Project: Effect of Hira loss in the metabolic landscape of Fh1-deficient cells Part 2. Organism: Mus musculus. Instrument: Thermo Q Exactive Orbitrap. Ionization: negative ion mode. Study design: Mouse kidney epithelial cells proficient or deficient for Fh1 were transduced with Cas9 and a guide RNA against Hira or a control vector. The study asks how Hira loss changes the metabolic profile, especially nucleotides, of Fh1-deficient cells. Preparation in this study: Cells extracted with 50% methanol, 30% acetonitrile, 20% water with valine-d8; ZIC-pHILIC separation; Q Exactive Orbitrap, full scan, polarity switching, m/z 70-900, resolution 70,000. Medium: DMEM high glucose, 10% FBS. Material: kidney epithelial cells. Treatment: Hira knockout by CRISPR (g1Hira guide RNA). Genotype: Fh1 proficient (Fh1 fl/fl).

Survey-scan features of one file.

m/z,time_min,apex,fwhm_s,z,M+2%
386.183,6.10,1.5e5,35,1,-
343.064,6.10,1.4e5,28,-,-
272.019,6.10,1.2e5,52,-,-
123.902,6.10,1.1e5,73,-,-
189.077,6.10,9.6e4,69,-,-
313.004,6.10,8.2e4,18,-,-
206.067,6.10,7.8e4,19,-,-
315.003,6.10,7.4e4,20,-,-
105.019,6.12,9.6e5,9,-,-
73.030,6.12,8.8e5,13,-,-
112.052,6.12,4.3e5,118,-,-
206.047,6.12,4.0e5,93,-,-
172.958,6.12,3.1e5,30,-,-
123.116,6.12,2.3e5,21,-,-
171.078,6.12,2.0e5,33,-,-
235.122,6.12,1.1e5,25,-,-
95.980,6.12,1.0e5,87,-,-
116.086,6.12,8.7e4,10,-,-
224.093,6.12,8.0e4,140,-,-
380.187,6.12,7.1e4,38,-,-
127.077,6.14,2.5e5,90,-,-
355.098,6.16,2.2e5,86,-,-
382.207,6.16,6.9e4,40,-,-
98.025,6.18,6.7e5,13,1,-
102.064,6.18,5.5e5,127,-,-
237.092,6.18,7.2e4,101,-,-
219.164,6.20,1.1e5,92,-,-
168.078,6.22,1.0e5,20,-,-
118.051,6.24,2.7e5,121,-,-
215.047,6.24,1.0e5,33,-,-
103.015,6.24,8.9e4,169,-,-
377.143,6.26,3.1e5,92,-,-
242.080,6.28,1.3e5,29,-,-
421.169,6.31,8.8e4,90,-,-
73.030,6.33,8.9e5,19,-,-
155.002,6.33,9.9e4,30,-,-
102.020,6.33,6.8e4,145,-,-
129.056,6.35,3.7e5,44,-,-
80.917,6.35,3.5e5,8,-,-
219.167,6.35,1.1e5,66,-,-
147.030,6.37,1.3e5,181,-,-
98.025,6.39,6.3e5,8,-,-
78.919,6.39,4.6e5,8,-,-
321.167,6.39,4.0e5,18,1,-
362.150,6.39,1.5e5,20,-,-
173.043,6.39,1.3e5,16,-,-
216.099,6.41,1.5e5,44,-,-
389.194,6.43,3.0e5,19,1,-
231.996,6.45,2.3e5,23,-,-
265.074,6.45,1.6e5,19,-,-
187.038,6.45,9.8e4,20,-,-
310.120,6.45,8.1e4,15,-,-
111.009,6.45,7.8e4,164,-,-
85.030,6.47,5.9e5,9,-,-
266.125,6.47,3.6e5,16,1,-
101.024,6.47,3.3e5,122,-,-
311.116,6.47,2.9e5,16,-,-
214.057,6.47,1.2e5,24,-,-
149.046,6.47,8.9e4,21,-,-
201.077,6.49,1.7e5,164,-,-
114.051,6.49,9.9e4,13,-,-
185.046,6.49,7.8e4,132,-,-
167.054,6.49,6.9e4,31,-,-
103.999,6.52,4.8e5,213,-,-
200.024,6.54,3.3e5,28,-,-
303.100,6.56,7.3e4,25,-,-
187.061,6.58,1.1e5,54,-,-
115.053,6.58,8.1e4,18,-,-
85.030,6.60,5.7e5,14,-,-
267.962,6.60,1.0e5,27,-,-
303.145,6.60,9.1e4,67,-,-
142.917,6.62,8.1e5,23,-,-
140.919,6.62,7.5e5,23,-,-
292.005,6.62,3.0e5,28,-,-
156.067,6.62,2.4e5,62,1,-
484.115,6.62,1.5e5,29,-,-
167.851,6.62,1.2e5,28,-,-
227.093,6.62,9.7e4,151,-,-
182.825,6.62,9.0e4,20,-,-
222.765,6.62,8.6e4,27,-,-
149.046,6.62,8.0e4,13,-,-
117.019,6.64,4.7e5,71,-,-
290.007,6.64,3.0e5,25,-,-
74.991,6.64,2.3e5,127,-,-
461.130,6.64,1.8e5,25,-,-
178.844,6.64,1.2e5,16,-,-
180.842,6.64,1.1e5,20,-,-
215.093,6.64,8.7e4,71,-,-
564.041,6.64,8.2e4,16,-,-
463.128,6.66,1.9e5,23,-,-
566.039,6.66,1.5e5,18,-,-
269.961,6.66,9.5e4,26,-,-
319.049,6.66,7.5e4,23,-,-
270.102,6.66,7.0e4,47,-,-
317.051,6.66,6.8e4,37,-,-
486.113,6.68,1.4e5,26,-,-
300.009,6.68,1.2e5,27,-,-
568.037,6.68,9.6e4,18,-,-
169.850,6.70,1.9e5,28,-,-
254.882,6.70,1.9e5,21,-,-
252.884,6.70,1.6e5,25,-,-
302.007,6.73,1.2e5,30,-,-
262.145,6.73,8.6e4,139,-,-
78.919,6.83,8.2e5,9,-,-
98.025,6.83,6.4e5,8,-,-
119.071,6.83,9.7e4,186,-,-
129.056,6.85,3.9e5,44,1,-
123.902,6.94,1.3e5,16,-,-
101.064,6.94,7.1e4,33,-,-
73.030,6.96,9.1e5,29,-,-
194.082,6.96,8.2e4,168,-,-
224.013,7.00,2.6e5,11,-,-
226.010,7.00,8.4e4,13,-,-
106.041,7.00,8.3e4,27,-,-
101.057,7.00,7.3e4,57,-,-
73.030,7.02,8.6e5,39,-,-
98.025,7.04,6.2e5,20,-,-
171.832,7.04,1.8e5,20,-,-
169.834,7.06,3.8e5,21,-,-
85.030,7.08,6.1e5,56,1,-
167.837,7.08,3.2e5,20,-,-
154.037,7.08,2.7e5,40,-,-
92.928,7.10,3.3e5,8,-,-
137.892,7.10,8.7e4,25,-,-
366.016,7.13,7.9e4,25,-,-
216.088,7.13,6.9e4,26,-,-
260.980,7.15,3.4e5,29,-,-
440.165,7.17,9.0e5,40,-,-
94.925,7.17,3.5e5,8,-,-
135.895,7.17,2.5e5,50,-,-
168.836,7.17,1.0e5,26,-,-
419.934,7.17,8.4e4,14,-,-
308.010,7.17,7.8e4,15,-,-
418.184,7.17,7.8e4,25,-,-
258.982,7.19,3.8e5,26,-,-
258.056,7.19,9.5e4,24,-,-
363.972,7.21,2.0e5,22,-,-
361.975,7.21,1.9e5,23,-,-
515.104,7.21,1.8e5,25,-,-
517.101,7.21,1.6e5,27,-,-
443.166,7.21,9.9e4,31,-,-
243.087,7.21,8.6e4,49,-,-
304.016,7.23,4.6e5,51,1,-
441.169,7.23,2.9e5,36,-,-
170.833,7.23,1.8e5,53,-,-
261.055,7.23,8.5e4,32,-,-
421.931,7.23,8.3e4,16,-,-
132.900,7.25,1.3e5,35,-,-
575.060,7.25,1.1e5,20,-,-
172.830,7.25,9.4e4,24,-,-
152.884,7.25,8.6e4,22,-,-
365.969,7.25,7.3e4,20,-,-
315.094,7.25,7.1e4,23,-,-
92.928,7.27,7.4e5,10,-,-
116.072,7.27,3.8e5,34,-,-
150.887,7.27,1.2e5,16,-,-
94.925,7.29,6.0e5,7,-,-
98.025,7.29,5.7e5,11,-,-
306.013,7.29,3.3e5,48,-,-
573.063,7.29,9.2e4,19,-,-
219.165,7.29,8.8e4,18,-,-
247.040,7.31,2.9e5,25,-,-
422.159,7.31,8.0e4,19,-,-
90.028,7.31,7.2e4,22,-,-
308.116,7.33,5.5e5,19,1,-
442.162,7.33,3.3e5,34,-,-
256.060,7.33,2.5e5,29,-,-
149.046,7.33,9.3e4,34,-,-
209.067,7.33,7.7e4,25,-,-
457.146,7.35,2.3e5,38,-,-
154.928,7.35,1.1e5,31,-,-
154.869,7.35,7.7e4,24,-,-
245.043,7.38,7.6e5,24,-,-
94.925,7.38,7.0e5,5,-,-
152.872,7.38,1.6e5,42,-,-
215.019,7.38,1.5e5,14,-,-
417.190,7.38,1.1e5,14,-,-
215.009,7.38,8.3e4,11,-,-
139.023,7.38,7.6e4,7,-,-
113.025,7.40,5.3e5,24,-,-
120.067,7.40,3.0e5,21,-,-
215.002,7.40,2.4e5,11,-,-
215.068,7.40,2.1e5,14,-,-
215.015,7.40,1.8e5,14,-,-
215.056,7.40,1.5e5,14,-,-
212.023,7.40,1.3e5,25,-,-
476.142,7.40,1.2e5,32,-,-
459.142,7.40,9.0e4,33,-,-
216.998,7.40,7.3e4,9,-,-
366.109,7.42,4.2e5,19,-,-
361.008,7.42,2.3e5,30,-,-
307.120,7.42,1.3e5,16,-,-
93.019,7.42,1.3e5,24,-,-
242.052,7.42,1.2e5,30,-,-
214.948,7.42,9.3e4,17,-,-
187.109,7.42,8.9e4,9,-,-
422.159,7.42,7.9e4,22,-,-
161.046,7.44,5.2e5,29,-,-
205.083,7.44,1.9e5,45,-,-
478.139,7.44,8.8e4,32,-,-
323.079,7.46,1.6e5,24,-,-
310.130,7.46,1.4e5,45,-,-
293.010,7.46,1.4e5,17,-,-
279.099,7.46,1.3e5,31,-,-
217.062,7.46,9.3e4,14,-,-
195.051,7.46,8.8e4,14,-,-
125.024,7.46,7.2e4,16,-,-
95.014,7.46,7.1e4,10,-,-
565.031,7.46,6.9e4,19,-,-
319.007,7.48,4.5e5,24,-,-
101.024,7.48,4.0e5,25,-,-
143.035,7.48,3.1e5,26,-,-
242.104,7.48,1.4e5,39,-,-
360.130,7.48,1.3e5,12,-,-
205.053,7.48,1.3e5,20,-,-
244.119,7.48,1.0e5,46,-,-
443.079,7.48,9.9e4,9,-,-
82.030,7.48,8.1e4,11,-,-
283.030,7.50,8.7e5,26,1,-
215.025,7.50,5.1e5,16,-,-
215.064,7.50,2.6e5,12,-,-
71.014,7.50,2.3e5,19,-,-
242.115,7.50,1.1e5,19,-,-
216.995,7.50,8.7e4,15,-,-
131.071,7.50,8.1e4,165,-,-
260.129,7.50,7.1e4,7,-,-
273.101,7.52,5.5e5,48,1,40
180.059,7.52,2.0e5,19,-,-
660.201,7.52,7.1e4,7,-,-
449.114,7.54,7.4e5,25,1,43
391.155,7.54,5.0e5,20,1,-
158.040,7.54,5.0e5,24,-,-
210.932,7.54,4.9e5,30,-,-
226.109,7.54,2.3e5,48,-,-
282.034,7.54,2.3e5,22,-,-
217.019,7.54,1.9e5,10,-,-
399.097,7.54,9.9e4,12,-,-
170.082,7.54,9.6e4,38,-,-
383.123,7.56,7.2e5,17,1,-
246.110,7.56,4.3e5,39,-,-
136.033,7.56,2.4e5,72,-,-
145.062,7.56,2.3e5,23,-,-
329.153,7.56,2.3e5,50,1,55
328.169,7.56,1.8e5,31,-,-
321.004,7.56,1.7e5,19,-,-
507.072,7.56,1.6e5,26,-,-
427.131,7.56,1.4e5,21,-,-
318.010,7.56,1.2e5,17,-,-
368.118,7.56,1.1e5,6,-,-
509.069,7.56,1.1e5,22,-,-
187.098,7.56,1.1e5,108,-,-
399.131,7.56,1.0e5,15,-,-
320.008,7.56,1.0e5,15,-,-
720.158,7.56,7.4e4,11,-,-
247.061,7.58,6.1e5,49,-,-
214.999,7.58,2.7e5,5,-,-
168.078,7.58,2.4e5,26,-,-
139.007,7.58,1.9e5,34,-,-
377.149,7.58,1.3e5,16,-,-
96.966,7.58,9.8e4,11,-,-
197.068,7.58,8.5e4,8,-,-
189.096,7.58,8.1e4,25,-,-
180.041,7.58,7.1e4,8,-,-
196.074,7.60,5.2e5,20,-,-
295.984,7.60,1.8e5,29,-,-
232.094,7.60,1.8e5,25,-,-
419.177,7.60,1.6e5,48,-,-
297.981,7.60,1.5e5,19,-,-
347.138,7.60,1.4e5,26,-,-
265.148,7.60,1.1e5,27,-,-
125.036,7.60,9.8e4,8,-,-
109.041,7.60,9.5e4,8,-,-
332.060,7.60,7.8e4,21,-,-
417.180,7.63,4.6e5,29,-,-
361.141,7.63,2.4e5,16,1,-
180.075,7.63,1.7e5,20,-,-
180.073,7.63,1.2e5,25,-,-
201.088,7.63,1.1e5,27,-,-
119.050,7.63,9.5e4,19,-,-
429.128,7.63,7.5e4,16,-,-
718.161,7.63,6.8e4,10,-,-
188.093,7.65,6.9e5,30,-,-
441.081,7.65,2.1e5,19,-,-
163.040,7.65,1.5e5,28,-,-
175.072,7.65,1.2e5,24,-,-
253.999,7.65,1.1e5,25,-,-
159.077,7.65,7.9e4,15,-,-
223.109,7.65,7.6e4,14,-,-
146.082,7.67,3.5e5,21,-,-
198.072,7.67,1.9e5,16,-,-
211.040,7.67,1.1e5,10,-,-
330.166,7.67,6.9e4,10,-,-
306.077,7.69,5.5e5,38,-,-
249.058,7.69,2.2e5,54,-,-
316.140,7.69,1.2e5,14,-,-
252.066,7.69,1.0e5,29,-,-
239.004,7.69,9.1e4,14,-,-
181.063,7.69,8.6e4,15,-,-
248.061,7.69,8.0e4,34,-,-
121.030,7.71,8.9e5,7,-,-
132.946,7.71,7.0e5,31,-,-
205.075,7.71,5.1e5,28,1,33
174.947,7.71,3.2e5,21,-,-
178.054,7.71,2.8e5,41,-,-
250.050,7.71,1.4e5,38,-,-
286.912,7.71,1.4e5,23,-,-
252.942,7.71,1.3e5,26,-,-
418.184,7.71,1.3e5,26,-,-
209.934,7.71,1.2e5,23,-,-
330.919,7.71,9.6e4,24,-,-
134.943,7.73,2.2e5,31,-,-
288.909,7.75,8.1e4,24,-,-
174.077,7.75,7.9e4,33,-,-
108.902,7.75,7.8e4,31,-,-
198.954,7.77,1.7e5,26,-,-
172.958,7.77,1.1e5,30,-,-
254.939,7.77,6.9e4,14,-,-
121.030,7.79,9.2e5,11,-,-
96.922,7.79,2.6e5,44,-,-
78.959,7.79,1.7e5,41,-,-
232.925,7.79,8.2e4,25,-,-
312.909,7.81,1.4e5,23,-,-
314.906,7.81,8.0e4,15,-,-
98.974,7.83,1.5e5,26,-,-
291.067,7.85,1.8e5,19,-,-
346.891,7.85,1.1e5,30,-,-
289.070,7.88,5.8e5,20,-,-
193.013,7.88,5.1e5,14,1,35
114.031,7.90,2.9e5,16,-,-
146.046,7.92,2.6e5,41,-,-
164.039,7.92,2.0e5,6,-,-
97.004,7.92,1.6e5,13,-,-
96.960,7.92,1.3e5,20,-,-
172.830,7.92,1.1e5,6,-,-
218.103,7.92,9.1e4,28,-,-
132.067,7.92,7.8e4,19,-,-
98.974,7.94,1.8e5,9,-,-
128.892,7.96,2.1e5,28,-,-
106.041,7.96,8.7e4,15,-,-
100.971,7.96,7.9e4,34,-,-
73.029,7.98,5.5e5,15,-,-
87.009,7.98,4.5e5,130,-,-
121.030,8.04,7.7e5,9,-,-
165.034,8.04,2.6e5,20,-,-
288.877,8.04,1.0e5,20,-,-
112.999,8.06,1.3e5,67,-,-
376.119,8.09,3.7e5,14,1,-
105.019,8.09,2.6e5,35,-,-
87.973,8.09,1.2e5,18,-,-
183.082,8.11,5.4e5,34,1,-
142.973,8.11,2.4e5,20,-,-
140.976,8.11,2.3e5,18,-,-
72.943,8.11,2.1e5,21,-,-
195.976,8.11,2.0e5,20,-,-
193.979,8.11,1.9e5,19,-,-
70.946,8.11,1.8e5,24,-,-
164.012,8.11,1.4e5,15,-,-
286.880,8.11,1.4e5,21,-,-
197.093,8.11,1.2e5,29,-,-
197.973,8.11,9.2e4,20,-,-
248.979,8.11,9.0e4,10,-,-
89.970,8.11,8.8e4,19,-,-
303.980,8.11,8.6e4,10,-,-
125.946,8.11,7.9e4,18,-,-
144.970,8.11,7.6e4,20,-,-
301.983,8.11,7.1e4,16,-,-
130.889,8.15,2.4e5,29,-,-
112.986,8.15,2.2e5,43,-,-
102.020,8.15,1.8e5,38,-,-
158.082,8.15,1.5e5,58,-,-
192.067,8.15,9.8e4,30,-,-
285.046,8.17,9.0e5,5,-,-
162.041,8.17,7.3e5,8,-,-
87.009,8.17,5.4e5,15,-,-
139.985,8.17,4.7e5,6,-,-
208.935,8.17,4.2e5,6,-,-
175.072,8.17,4.1e5,8,-,-
232.094,8.17,3.5e5,5,-,-
207.068,8.17,2.5e5,5,-,-
362.103,8.17,2.4e5,9,-,-
284.049,8.17,2.4e5,5,-,-
259.130,8.17,2.3e5,10,-,-
283.069,8.17,2.0e5,6,-,-
252.066,8.17,1.6e5,10,-,-
241.094,8.17,1.6e5,11,-,-
99.009,8.17,1.5e5,67,-,-
220.083,8.17,1.1e5,8,-,-
132.030,8.17,1.1e5,11,-,-
202.084,8.17,1.0e5,4,-,-
131.046,8.17,9.9e4,5,-,-
111.020,8.19,7.2e5,6,-,-
304.016,8.19,4.6e5,10,-,-
404.188,8.19,4.5e5,47,1,-
170.833,8.19,3.1e5,9,-,-
116.035,8.19,3.0e5,83,-,-
290.088,8.19,2.9e5,9,-,-
457.146,8.19,2.2e5,11,-,-
168.836,8.19,2.1e5,8,-,-
195.811,8.19,2.0e5,6,-,-
142.051,8.19,1.9e5,82,-,-
